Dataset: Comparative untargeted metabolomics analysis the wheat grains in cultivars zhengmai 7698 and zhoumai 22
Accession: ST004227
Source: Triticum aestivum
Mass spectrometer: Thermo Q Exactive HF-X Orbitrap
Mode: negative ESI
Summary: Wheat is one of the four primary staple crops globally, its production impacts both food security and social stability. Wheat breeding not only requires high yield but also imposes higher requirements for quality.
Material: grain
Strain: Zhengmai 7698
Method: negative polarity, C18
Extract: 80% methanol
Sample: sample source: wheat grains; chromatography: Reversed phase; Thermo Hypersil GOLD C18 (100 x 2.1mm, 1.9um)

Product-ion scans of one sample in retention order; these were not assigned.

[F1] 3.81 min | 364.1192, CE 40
[55.4560, 36]
[58.7507, 37]
[59.7980, 36]
[60.0610, 35]
[152.5953, 40]
[159.2359, 38]
[214.9576, 64]
[221.4939, 100]
[221.5171, 68]

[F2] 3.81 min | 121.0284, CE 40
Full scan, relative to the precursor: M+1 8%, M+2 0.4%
[62.1901, 5]
[62.3270, 4]
[62.3738, 7]
[84.2762, 4]
[104.7212, 5]
[118.6356, 5]
[121.0284, 100]

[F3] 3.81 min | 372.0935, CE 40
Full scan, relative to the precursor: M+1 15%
[128.8988, 12]
[216.2727, 100]
[300.9751, 23]
[301.0079, 16]
[372.0974, 19]

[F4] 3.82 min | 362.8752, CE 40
[197.2182, 68]
[214.8989, 72]
[214.9543, 100]
[215.0034, 89]
[215.0204, 71]
[295.1054, 83]

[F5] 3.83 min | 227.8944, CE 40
[77.4826, 36]
[143.9105, 41]
[147.8226, 43]
[169.1058, 39]
[220.4663, 75]
[220.4919, 100]

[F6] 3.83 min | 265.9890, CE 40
[92.9732, 8]
[130.0874, 14]
[133.0161, 28]
[134.0475, 9]
[150.0413, 100]
[184.8785, 9]
[219.8445, 44]
[219.9861, 24]
[224.0274, 11]
[231.9718, 11]
[237.9964, 11]

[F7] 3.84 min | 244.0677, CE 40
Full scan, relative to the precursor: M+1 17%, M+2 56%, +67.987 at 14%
[64.0554, 29]
[79.9857, 27]
[109.1367, 29]
[216.0749, 100]
[244.0715, 84]

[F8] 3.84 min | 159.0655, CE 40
[68.9951, 5]
[70.9977, 6]
[73.0289, 4]
[86.9927, 13]
[92.9956, 4]
[102.9876, 31]
[114.9877, 11]
[129.0199, 4]
[130.9826, 100]

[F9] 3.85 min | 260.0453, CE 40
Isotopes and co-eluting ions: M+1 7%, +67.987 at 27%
[130.0864, 85]
[185.1573, 12]
[216.8312, 53]
[216.8578, 64]
[230.0351, 25]
[232.0519, 29]
[260.0454, 100]

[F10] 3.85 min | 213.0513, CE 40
[87.0080, 29]
[111.0203, 100]
[114.0560, 58]
[127.0015, 32]
[144.9921, 34]
[150.9163, 71]
[168.9410, 28]
[192.9918, 31]
[201.1072, 30]
[213.0546, 94]

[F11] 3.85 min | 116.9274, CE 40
[99.9256, 26]
[105.9918, 27]
[116.9290, 100]

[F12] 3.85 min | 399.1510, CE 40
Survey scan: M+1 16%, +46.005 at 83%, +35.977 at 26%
[59.0129, 49]
[71.0129, 30]
[89.0242, 45]
[101.0236, 35]
[113.0240, 34]
[137.8205, 31]
[237.1003, 61]
[380.2895, 30]
[399.1551, 100]

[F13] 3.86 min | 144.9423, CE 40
[52.1123, 85]
[70.5720, 100]
[83.2496, 82]
[87.4501, 77]
[92.3295, 89]
[101.9380, 90]
[105.7028, 90]
[125.9899, 88]

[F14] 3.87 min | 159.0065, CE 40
[68.9944, 5]
[70.9977, 6]
[86.9926, 12]
[92.9953, 4]
[99.0083, 3]
[102.9875, 31]
[114.9874, 10]
[129.0194, 4]
[130.9826, 100]

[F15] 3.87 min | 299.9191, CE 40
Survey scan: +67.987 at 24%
[55.6675, 34]
[62.4049, 37]
[187.9422, 46]
[191.2742, 35]
[215.9949, 59]
[221.4955, 100]
[221.5201, 68]
[231.9330, 71]

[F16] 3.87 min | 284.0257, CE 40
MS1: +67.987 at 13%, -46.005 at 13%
[59.0608, 10]
[61.8907, 13]
[98.9564, 14]
[114.9511, 26]
[120.1419, 11]
[142.9472, 24]
[150.0416, 16]
[217.0384, 100]
[217.7518, 13]
[256.0310, 76]

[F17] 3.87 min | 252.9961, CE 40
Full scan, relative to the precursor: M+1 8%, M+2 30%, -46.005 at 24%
[119.0115, 23]
[163.0026, 31]
[200.2130, 10]
[206.9904, 54]
[207.9623, 9]
[215.8184, 100]
[252.9961, 9]

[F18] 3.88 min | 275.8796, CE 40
[88.9454, 7]
[102.9485, 31]
[130.0874, 12]
[180.1870, 7]
[181.9007, 7]
[186.0216, 100]
[204.0346, 13]
[212.8358, 7]
[230.0155, 27]
[232.0294, 18]
[248.0227, 74]

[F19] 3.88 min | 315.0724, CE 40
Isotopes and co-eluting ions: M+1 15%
[108.0216, 83]
[130.8300, 25]
[152.0120, 62]
[163.1018, 28]
[300.9838, 100]
[315.0768, 100]

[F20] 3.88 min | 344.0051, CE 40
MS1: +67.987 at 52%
[50.9884, 15]
[60.0376, 15]
[121.0492, 15]
[149.1818, 14]
[173.1297, 16]
[186.0238, 21]
[192.1458, 15]
[212.1544, 15]
[216.1911, 44]
[216.2173, 100]
[249.1492, 16]
[300.9951, 46]
[328.2168, 17]
[344.0002, 17]

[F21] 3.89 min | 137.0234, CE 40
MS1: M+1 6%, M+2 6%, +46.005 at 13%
[54.5472, 63]
[62.3813, 100]
[100.6480, 71]
[109.9938, 70]

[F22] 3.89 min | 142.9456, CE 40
[62.3811, 100]
[85.6974, 67]
[91.5111, 61]
[114.1386, 64]

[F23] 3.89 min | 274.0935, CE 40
[50.0089, 66]
[61.9338, 65]
[93.9486, 63]
[212.0937, 100]

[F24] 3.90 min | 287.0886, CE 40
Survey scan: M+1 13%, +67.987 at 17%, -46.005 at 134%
[131.0201, 44]
[167.0469, 48]
[241.0853, 100]
[275.9135, 41]
[287.0919, 85]

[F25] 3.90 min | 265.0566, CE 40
[59.0128, 100]
[112.9853, 96]
[119.0351, 60]
[152.8938, 79]
[246.8020, 56]

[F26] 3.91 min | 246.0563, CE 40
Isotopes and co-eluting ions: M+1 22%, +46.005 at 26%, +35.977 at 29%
[55.9165, 33]
[158.0771, 76]
[202.0668, 63]
[220.1123, 100]
[220.1384, 73]
[246.0596, 74]

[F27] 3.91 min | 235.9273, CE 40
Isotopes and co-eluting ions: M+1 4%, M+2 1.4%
[77.0535, 33]
[86.8479, 35]
[132.9907, 39]
[220.5733, 39]
[221.4827, 79]
[221.5048, 100]

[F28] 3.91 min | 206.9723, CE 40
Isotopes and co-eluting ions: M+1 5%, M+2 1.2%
[73.0289, 4]
[75.0020, 15]
[92.9950, 3]
[118.9918, 69]
[161.0447, 16]
[162.9821, 100]
[192.0439, 3]
[206.9720, 49]

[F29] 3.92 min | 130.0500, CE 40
[59.5203, 100]
[101.4852, 85]

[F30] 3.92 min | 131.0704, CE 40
[50.4770, 90]
[78.9097, 76]
[86.9530, 100]
[93.2873, 85]
[122.7914, 89]

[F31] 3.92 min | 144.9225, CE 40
[73.9174, 91]
[93.9114, 95]
[93.9924, 95]
[120.0560, 100]

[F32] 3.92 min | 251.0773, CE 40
[153.8501, 56]
[194.9272, 59]
[251.0806, 100]

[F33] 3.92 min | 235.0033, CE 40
[72.9409, 34]
[124.9532, 34]
[194.9071, 37]
[220.1077, 91]
[220.1333, 100]

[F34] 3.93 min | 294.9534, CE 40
[59.0130, 100]
[71.0129, 57]
[87.8887, 40]
[89.0237, 70]
[119.0346, 50]
[158.9789, 79]
[249.7159, 47]

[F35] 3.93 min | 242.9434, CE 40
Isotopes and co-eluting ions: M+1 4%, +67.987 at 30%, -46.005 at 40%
[118.9667, 15]
[146.9601, 67]
[153.8919, 4]
[174.9552, 100]
[216.9242, 28]

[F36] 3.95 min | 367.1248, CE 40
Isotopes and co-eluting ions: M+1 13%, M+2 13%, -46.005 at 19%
[50.0302, 60]
[117.0557, 71]
[150.1929, 59]
[214.8829, 77]
[214.9270, 100]
[214.9475, 63]
[284.1929, 79]
[300.9789, 70]

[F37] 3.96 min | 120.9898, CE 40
[58.2701, 89]
[64.7479, 98]
[79.4781, 94]
[106.5534, 100]
[109.9194, 99]

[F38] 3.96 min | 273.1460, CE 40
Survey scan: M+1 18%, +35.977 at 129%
[57.3267, 16]
[62.3550, 21]
[64.3648, 17]
[67.3692, 23]
[160.8557, 21]
[220.2348, 100]
[228.8926, 24]

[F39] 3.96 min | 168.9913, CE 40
[68.9974, 16]
[84.0382, 18]
[96.9603, 23]
[97.0292, 54]
[101.0238, 26]
[112.9564, 33]
[120.0210, 19]
[120.9905, 39]
[124.8853, 28]
[124.9589, 37]
[125.0243, 49]
[125.0612, 21]
[140.9508, 34]
[168.9907, 100]

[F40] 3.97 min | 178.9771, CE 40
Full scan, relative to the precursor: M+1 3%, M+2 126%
[59.0127, 5]
[71.0126, 3]
[90.9969, 43]
[92.9948, 4]
[134.9869, 100]
[150.9531, 10]
[178.9774, 33]

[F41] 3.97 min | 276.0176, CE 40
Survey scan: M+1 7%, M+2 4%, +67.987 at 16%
[87.9244, 8]
[102.9485, 23]
[103.9196, 8]
[143.9979, 8]
[145.9708, 8]
[181.8977, 17]
[186.0216, 100]
[215.8553, 75]
[229.8771, 9]
[232.0296, 21]
[248.0229, 63]
[276.0193, 9]

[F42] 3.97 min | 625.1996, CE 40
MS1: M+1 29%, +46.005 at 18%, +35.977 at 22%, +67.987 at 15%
[59.0130, 10]
[59.8995, 10]
[153.0436, 9]
[215.2210, 100]
[300.9756, 17]
[301.0093, 16]
[455.0158, 8]

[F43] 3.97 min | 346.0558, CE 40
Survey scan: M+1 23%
[78.9586, 74]
[93.8969, 18]
[96.9691, 23]
[134.0475, 19]
[153.1001, 17]
[184.8951, 17]
[218.2485, 100]
[300.9854, 39]

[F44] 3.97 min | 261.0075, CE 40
[138.9732, 37]
[181.0504, 60]
[216.7889, 39]
[261.0101, 100]

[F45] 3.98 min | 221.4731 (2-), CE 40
[57.7951, 16]
[70.1384, 14]
[96.8131, 13]
[100.2730, 13]
[102.2592, 17]
[136.9855, 15]
[139.3522, 15]
[153.0189, 23]
[174.9181, 62]
[192.9286, 100]
[202.9149, 16]
[204.2385, 13]
[219.1239, 22]
[219.1498, 57]
[241.4329, 16]
[305.0400, 16]
[405.8829, 15]
[428.8782, 14]

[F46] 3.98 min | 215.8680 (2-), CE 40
[62.4058, 26]
[85.8739, 20]
[101.5557, 19]
[124.7256, 22]
[125.8715, 100]
[157.8635, 68]
[158.1367, 22]
[221.4897, 56]
[221.5139, 43]
[231.5353, 21]
[320.6065, 21]

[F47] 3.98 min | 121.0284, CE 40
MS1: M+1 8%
[55.0919, 5]
[57.7807, 6]
[62.3755, 7]
[72.0332, 6]
[75.2260, 5]
[75.2306, 5]
[75.3774, 5]
[76.4212, 5]
[98.3095, 5]
[121.0284, 100]

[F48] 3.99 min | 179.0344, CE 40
[59.0131, 4]
[89.0241, 3]
[90.9969, 38]
[92.9954, 3]
[122.9594, 4]
[134.9870, 100]
[150.9534, 10]
[179.0363, 8]

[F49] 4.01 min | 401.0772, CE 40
[51.0065, 54]
[73.9510, 62]
[115.9140, 55]
[135.0308, 100]
[176.0207, 54]
[300.9845, 86]

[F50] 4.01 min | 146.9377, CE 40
[52.9701, 61]
[62.3703, 100]
[63.6668, 62]
[71.5516, 59]
[94.9016, 59]
[124.7878, 60]
[142.3948, 63]

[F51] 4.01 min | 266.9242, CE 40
[107.9815, 4]
[135.0303, 100]
[146.9548, 4]
[151.0275, 13]
[151.0460, 4]
[198.9376, 5]

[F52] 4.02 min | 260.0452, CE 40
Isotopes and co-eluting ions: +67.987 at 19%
[130.0871, 37]
[193.0932, 24]
[200.9230, 27]
[217.8034, 69]
[217.8294, 100]
[223.8419, 35]
[232.0490, 29]
[252.0681, 24]
[260.0491, 88]

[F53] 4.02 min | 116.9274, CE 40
[88.9811, 22]
[94.8745, 20]
[99.9256, 25]
[116.9287, 100]

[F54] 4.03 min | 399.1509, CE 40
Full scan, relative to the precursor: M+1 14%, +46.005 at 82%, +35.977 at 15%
[59.0129, 33]
[66.9066, 10]
[71.0132, 41]
[73.0290, 16]
[85.0288, 22]
[89.0240, 19]
[101.0239, 39]
[113.0242, 18]
[161.0465, 31]
[237.0970, 61]
[300.9821, 23]
[306.9650, 11]
[399.1504, 100]

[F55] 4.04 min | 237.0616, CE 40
[87.9250, 25]
[116.9283, 22]
[199.8986, 19]
[219.2343, 100]

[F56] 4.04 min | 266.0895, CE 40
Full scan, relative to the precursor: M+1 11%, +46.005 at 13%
[108.0196, 9]
[133.0157, 24]
[136.1591, 6]
[150.0413, 100]
[176.0591, 13]
[215.8214, 61]
[219.8451, 47]
[232.0239, 6]
[249.0377, 8]
[266.0896, 81]

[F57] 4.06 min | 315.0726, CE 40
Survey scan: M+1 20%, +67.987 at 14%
[66.9049, 16]
[108.0214, 45]
[118.9515, 19]
[152.0123, 56]
[153.0195, 31]
[200.0450, 17]
[215.8591, 100]
[215.8849, 69]
[233.8400, 17]
[300.9651, 37]
[301.0050, 35]
[315.0742, 90]

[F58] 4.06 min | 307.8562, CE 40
[87.0081, 74]
[157.0190, 33]
[300.9673, 36]
[301.0035, 100]

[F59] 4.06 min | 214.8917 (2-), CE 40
[97.8986, 24]
[98.0528, 23]
[118.5775, 23]
[126.9128, 97]
[135.0450, 23]
[142.9072, 34]
[147.0672, 62]
[158.9039, 24]
[170.9034, 100]
[196.9892, 35]
[219.0303, 28]
[239.4077, 27]
[265.4882, 25]
[271.9996, 29]
[300.9694, 36]
[301.0037, 52]
[315.2517, 28]
[413.6342, 29]

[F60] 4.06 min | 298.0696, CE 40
[78.9584, 100]
[85.0040, 66]
[96.9696, 68]
[128.0540, 63]
[177.0695, 60]
[267.8497, 54]

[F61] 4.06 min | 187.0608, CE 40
[54.8984, 15]
[59.9223, 15]
[71.9745, 16]
[78.9584, 21]
[88.0983, 15]
[92.9953, 27]
[97.0653, 16]
[99.9252, 50]
[123.0062, 18]
[125.0246, 19]
[125.0959, 100]
[130.9222, 24]
[142.8981, 48]
[142.9415, 25]
[158.8936, 73]

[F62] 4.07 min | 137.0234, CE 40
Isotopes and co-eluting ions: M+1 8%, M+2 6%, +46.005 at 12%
[51.7864, 85]
[67.0572, 98]
[80.7351, 100]
[81.0322, 89]

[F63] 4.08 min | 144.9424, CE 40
[50.7986, 86]
[54.0537, 100]
[56.8561, 93]
[56.8594, 82]
[86.7361, 86]
[118.3535, 88]
[139.9171, 94]

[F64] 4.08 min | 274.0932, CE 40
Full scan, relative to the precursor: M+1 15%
[80.0039, 26]
[137.8697, 27]
[220.8187, 100]
[274.0971, 38]

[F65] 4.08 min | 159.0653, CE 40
[68.9952, 3]
[70.9978, 6]
[86.9926, 11]
[92.9956, 3]
[102.9876, 30]
[114.9877, 11]
[129.0198, 3]
[130.9826, 100]
[159.0674, 3]

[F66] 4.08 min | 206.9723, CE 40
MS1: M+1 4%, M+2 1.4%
[73.0287, 3]
[75.0020, 13]
[118.9919, 59]
[161.0448, 15]
[162.9820, 100]
[206.9720, 46]

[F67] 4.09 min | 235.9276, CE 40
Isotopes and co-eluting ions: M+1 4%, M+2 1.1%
[111.4853, 30]
[180.4258, 31]
[208.6913, 31]
[217.4559, 31]
[217.4745, 39]
[221.4765, 58]
[221.5014, 100]
[234.2558, 29]

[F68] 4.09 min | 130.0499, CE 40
[62.3700, 100]
[62.7440, 97]
[94.1534, 97]

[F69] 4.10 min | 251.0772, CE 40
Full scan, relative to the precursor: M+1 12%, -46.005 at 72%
[59.0131, 89]
[72.0935, 34]
[138.9077, 37]
[190.8930, 38]
[194.9281, 53]
[222.9280, 37]
[251.0794, 100]

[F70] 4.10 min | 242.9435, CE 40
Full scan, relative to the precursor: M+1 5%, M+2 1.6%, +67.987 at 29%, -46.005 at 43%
[118.9655, 15]
[146.9604, 81]
[174.9555, 100]
[215.8595, 26]

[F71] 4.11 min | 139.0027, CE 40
[54.0381, 56]
[62.0009, 60]
[67.0597, 62]
[71.9590, 58]
[77.1042, 67]
[79.0681, 64]
[95.8863, 100]
[103.9847, 70]
[107.8714, 70]
[110.9654, 58]
[111.8963, 60]

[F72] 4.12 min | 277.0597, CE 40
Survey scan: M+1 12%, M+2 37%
[51.0908, 18]
[60.1757, 20]
[62.3589, 34]
[63.3110, 20]
[68.2943, 19]
[93.2125, 17]
[94.4338, 20]
[177.0952, 22]
[219.2315, 100]

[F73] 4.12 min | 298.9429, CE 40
[50.0214, 100]
[50.9868, 89]
[58.9782, 100]
[156.0289, 100]
[282.3385, 100]

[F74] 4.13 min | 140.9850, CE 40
[62.4012, 100]
[70.3965, 59]
[75.0818, 61]
